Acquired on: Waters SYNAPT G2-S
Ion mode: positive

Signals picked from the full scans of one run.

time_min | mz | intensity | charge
11.74 | 164.144 | 4.4e2 | -
11.74 | 817.666 | 4.0e2 | -
11.74 | 682.799 | 3.9e2 | -
11.74 | 190.134 | 3.8e2 | -
11.74 | 133.076 | 3.5e2 | -
11.74 | 192.139 | 3.2e2 | -
11.74 | 698.771 | 3.1e2 | -
11.74 | 312.258 | 2.8e2 | -
11.74 | 426.827 | 2.5e2 | -
11.74 | 152.065 | 2.3e2 | -
11.74 | 178.098 | 2.2e2 | -
11.79 | 357.147 | 1.6e3 | 1
11.79 | 245.100 | 1.2e3 | -
11.79 | 373.122 | 9.4e2 | -
11.79 | 135.003 | 7.2e2 | -
11.79 | 167.118 | 4.3e2 | -
11.79 | 425.133 | 4.1e2 | -
11.79 | 640.950 | 3.2e2 | -
11.79 | 454.830 | 2.9e2 | -
11.79 | 770.852 | 2.9e2 | -
11.79 | 152.107 | 2.5e2 | -
11.87 | 317.121 | 2.4e3 | 1
11.87 | 233.078 | 9.6e2 | -
11.87 | 347.132 | 4.9e2 | -
11.87 | 384.845 | 4.7e2 | -
11.87 | 157.084 | 4.4e2 | -
11.87 | 430.240 | 3.9e2 | -
11.87 | 167.093 | 3.2e2 | -
11.87 | 173.108 | 2.8e2 | -
11.87 | 243.929 | 2.7e2 | -
11.87 | 284.295 | 2.6e2 | -
11.87 | 292.072 | 2.5e2 | -
11.87 | 376.258 | 2.5e2 | -
11.87 | 361.246 | 2.4e2 | -
11.87 | 325.145 | 1.9e2 | -
11.93 | 469.329 | 8.2e2 | -
11.93 | 485.304 | 5.1e2 | -
11.93 | 250.179 | 4.4e2 | -
11.93 | 750.783 | 4.1e2 | -
11.93 | 831.685 | 3.6e2 | -
